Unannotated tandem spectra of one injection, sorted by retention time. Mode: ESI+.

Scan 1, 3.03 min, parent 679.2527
337.1032   660; 338.1099   122; 365.1353   999; 366.1375   245

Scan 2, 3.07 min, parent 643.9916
127.0701   460; 134.9591   400; 149.0531   360; 185.0261   479; 185.9769   440; 267.0627   999; 297.0828   479; 298.8977   420; 306.9983   599; 324.3257   500; 332.1470   380; 334.1016   679; 337.0665   420; 337.1046   380; 356.9960   380; 438.4071   720; 442.5409   380; 455.9717   520; 459.0895   400; 463.2061   380; 464.9399   479; 468.1012   460; 494.1633   380; 517.6888   440; 522.0209   460; 556.0660   460; 639.0794   540; 639.9590   380

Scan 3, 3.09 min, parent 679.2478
337.1043   638; 338.1041   82; 365.1344   999; 366.1390   418

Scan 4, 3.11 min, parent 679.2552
337.1049   537; 338.1070   101; 365.1349   999; 366.1368   183

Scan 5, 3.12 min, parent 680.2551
337.1058   675; 338.1102   118; 365.1345   999; 366.1400   282; 367.1448   65; 441.0098   32

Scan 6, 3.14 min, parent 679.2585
337.1034   451; 338.1069   116; 339.1070   32; 365.1343   999; 366.1352   161

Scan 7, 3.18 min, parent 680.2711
337.1037   553; 338.1086   97; 365.1380   999; 366.1366   146

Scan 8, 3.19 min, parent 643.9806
149.0559   567; 151.0033   594; 263.9414   513; 333.2076   459; 337.1058   432; 370.0320   756; 377.0948   486; 381.0155   540; 389.0565   729; 391.0853   540; 405.0194   486; 413.2644   459; 415.0156   459; 423.9200   459; 461.1202   567; 479.0875   459; 530.4763   567; 531.0178   648; 542.4705   675; 562.0075   567; 572.5287   594; 573.0723   648; 581.0827   999; 584.9518   675; 585.8046   702; 590.1716   432; 601.0901   837; 627.3600   864

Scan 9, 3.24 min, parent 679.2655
337.1028   696; 338.1104   97; 339.1096   50; 365.1345   999; 366.1370   285; 432.6531   38

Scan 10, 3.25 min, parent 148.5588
105.0298   999; 107.5477   413

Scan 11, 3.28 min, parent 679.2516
337.1046   574; 338.1093   165; 365.1353   999; 366.1378   149; 367.1459   53

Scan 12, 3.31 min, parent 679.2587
337.1048   396; 338.1057   123; 365.1353   999; 366.1418   211; 367.1371   33

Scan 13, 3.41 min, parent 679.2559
337.1040   510; 338.1090   99; 365.1352   999; 366.1385   278

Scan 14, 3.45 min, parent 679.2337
337.1031   523; 338.1093   95; 365.1340   999; 366.1370   354; 367.1336   63

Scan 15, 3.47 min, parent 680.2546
337.1019   515; 338.0977   43; 365.1350   999; 366.1394   191; 367.1373   54

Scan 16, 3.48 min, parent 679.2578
337.1030   483; 338.1084   197; 365.1346   999; 366.1404   238

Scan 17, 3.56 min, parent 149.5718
89.0524   217; 105.0254   999

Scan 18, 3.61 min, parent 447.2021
115.9510   72; 133.0595   999; 134.0641   72; 137.0004   66; 140.9967   101; 147.0612   83; 149.0538   60; 159.0487   98; 193.0032   60; 228.9654   58; 243.1061   72; 247.0840   92; 279.1264   112; 297.1350   86; 301.9543   63; 337.1049   63; 338.1089   69; 340.9850   75; 371.0840   60; 375.0123   75; 383.1207   92; 386.1481   60; 389.1684   104; 407.0475   150; 429.1830   127; 429.2947   60; 445.0722   66; 445.2280   150

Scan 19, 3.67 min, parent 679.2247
337.1045   582; 338.1085   138; 339.0962   38; 365.1353   999; 366.1407   314; 367.1378   31; 622.0364   30

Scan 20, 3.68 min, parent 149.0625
85.0920   200; 105.0273   999; 142.9892   380

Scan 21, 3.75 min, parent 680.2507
337.1036   494; 338.1068   84; 365.1363   999; 366.1421   236

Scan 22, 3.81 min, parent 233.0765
105.0244   142; 141.9540   22; 158.9254   37; 160.9846   22; 161.9834   45; 162.0100   38; 165.9892   29; 178.9951   37; 197.0017   22; 209.0654   104; 215.0226   56; 233.0774   999

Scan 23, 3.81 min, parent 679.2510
138.1031   39; 337.1039   569; 338.1053   93; 361.1738   31; 365.1332   999; 366.1370   221; 367.1413   64; 489.0180   35

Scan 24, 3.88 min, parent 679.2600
337.1063   733; 338.1063   198; 365.1370   999; 366.1380   495; 367.1364   62

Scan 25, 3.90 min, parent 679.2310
337.1014   482; 338.1034   104; 365.1358   999; 366.1460   152; 367.1450   46

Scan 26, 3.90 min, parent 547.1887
134.9988   105; 164.9840   50; 165.0134   41; 173.0788   67; 233.0789   69; 265.0586   65; 283.9893   58; 299.0517   34; 306.9745   50; 336.7615   37; 337.1039   999; 338.1048   360; 365.1327   149; 389.0602   39; 389.0921   47; 407.0563   93; 411.0864   37; 424.9124   39; 439.1145   52; 448.3091   41; 463.0431   52; 487.5517   41; 494.4974   34; 495.0124   47; 501.5649   50; 502.0722   41; 503.5649   43; 539.6050   43

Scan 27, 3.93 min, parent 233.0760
105.0282   49; 161.0555   29; 168.9464   32; 175.1440   55; 197.0079   24; 198.9989   36; 202.0032   42; 209.0620   108; 214.2193   32; 215.0147   29; 215.0326   36; 233.0768   999

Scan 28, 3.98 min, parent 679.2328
337.1033   507; 338.1038   121; 365.1353   999; 366.1393   129

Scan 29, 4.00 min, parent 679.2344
337.1045   527; 338.1037   56; 365.1349   999; 366.1365   237; 437.1927   98

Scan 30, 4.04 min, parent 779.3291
81.0256   118; 146.9270   85; 160.9889   59; 235.9089   54; 318.0642   49; 323.9900   59; 365.1303   138; 395.9067   54; 437.1012   85; 437.1949   999; 438.1530   64; 438.1972   300; 439.1981   90; 450.0884   64; 456.0353   56; 467.9114   61; 542.0614   51; 574.5588   49; 598.7646   61; 624.3555   54; 634.4878   82; 640.9292   69; 648.5375   59; 660.0406   85; 674.3127   87; 742.6550   61; 744.9888   51; 776.3195   56

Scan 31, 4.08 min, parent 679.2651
337.1047   513; 338.1051   169; 365.1342   999; 366.1373   239

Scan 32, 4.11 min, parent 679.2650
337.1041   536; 338.1068   170; 365.1376   999; 366.1401   242; 536.9498   33; 622.0455   44

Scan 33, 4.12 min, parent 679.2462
337.1034   439; 338.1198   68; 365.1347   999; 366.1410   212; 367.1389   32

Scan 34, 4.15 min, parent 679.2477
337.1039   325; 338.1017   118; 365.1342   999; 366.1405   234

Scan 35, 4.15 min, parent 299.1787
105.0256   69; 149.0123   69; 155.9645   57; 189.0340   54; 196.1350   60; 239.1445   54; 243.0515   51; 251.9236   51; 274.1795   75; 277.0325   69; 278.2772   72; 280.1699   69; 299.1801   999

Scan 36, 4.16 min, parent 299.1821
124.1155   27; 125.1265   38; 149.0605   29; 218.0697   37; 221.0393   34; 223.0571   29; 245.8464   29; 249.0346   25; 253.1762   30; 282.2753   31; 283.0314   26; 284.1742   25; 299.1820   999

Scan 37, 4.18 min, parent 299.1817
149.0112   47; 169.9855   55; 210.8870   72; 220.9989   55; 230.8648   52; 234.0926   61; 236.8777   44; 253.1849   110; 257.2560   47; 269.9210   58; 274.8777   44; 299.1845   999

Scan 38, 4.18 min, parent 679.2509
244.9293   33; 337.1026   493; 338.1082   122; 365.1370   999; 366.1378   305; 367.1458   30; 431.0864   32

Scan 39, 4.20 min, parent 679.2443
337.1058   559; 338.1032   98; 365.0932   38; 365.1353   999; 366.1389   279; 568.0746   31

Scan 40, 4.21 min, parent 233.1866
150.9370   526; 197.0083   999; 209.1499   631; 218.0698   710; 233.1852   973

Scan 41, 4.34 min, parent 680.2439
337.1039   504; 338.1054   62; 339.1108   46; 365.1353   999; 366.1389   191

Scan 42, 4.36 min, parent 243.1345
101.0554   84; 105.0238   63; 151.1064   78; 173.1372   66; 183.0961   87; 204.0682   171; 219.0297   78; 222.0527   63; 243.1339   999

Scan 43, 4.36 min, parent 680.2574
337.1044   477; 338.1052   139; 365.1365   999; 366.1368   173; 367.1422   49

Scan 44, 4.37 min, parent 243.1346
158.9783   56; 182.0031   49; 214.0534   76; 221.1457   51; 222.0537   146; 231.0610   74; 243.1337   999

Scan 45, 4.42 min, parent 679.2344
337.1046   374; 338.1092   140; 365.1354   999; 366.1365   294

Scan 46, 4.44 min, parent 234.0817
144.9562   284; 166.0198   308; 179.1103   197; 191.9588   247; 197.0083   456; 207.0436   247; 217.1559   345; 234.0836   999

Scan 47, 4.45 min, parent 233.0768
105.0290   70; 144.9536   31; 160.9826   35; 188.9521   52; 191.8830   29; 195.0120   40; 218.0680   34; 221.0752   37; 233.0772   999

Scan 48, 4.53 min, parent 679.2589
337.1051   599; 338.1053   235; 365.1363   999; 366.1369   198; 367.1472   40

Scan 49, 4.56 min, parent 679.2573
337.1043   430; 338.1066   116; 365.1351   999; 366.1396   277

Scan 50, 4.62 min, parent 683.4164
125.0546   56; 234.9722   77; 237.0799   61; 283.0313   64; 321.2466   61; 337.1027   507; 338.1109   411; 338.9639   56; 339.0959   77; 365.1359   604; 366.1389   999; 367.1461   294; 367.2131   61; 369.1399   64; 370.2749   69; 385.8798   59; 427.0031   61; 437.0587   64; 465.2133   59; 484.2265   61; 551.0072   75; 575.2517   59; 576.7606   67; 619.6398   64; 644.0001   61; 680.9224   85; 681.4567   80; 683.4155   136

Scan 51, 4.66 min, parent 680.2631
337.0687   33; 337.1057   506; 338.1071   81; 365.1366   999; 366.1085   38; 366.1412   274

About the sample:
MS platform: maXis
Run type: blank
Project: DrugMetabolism
Tags: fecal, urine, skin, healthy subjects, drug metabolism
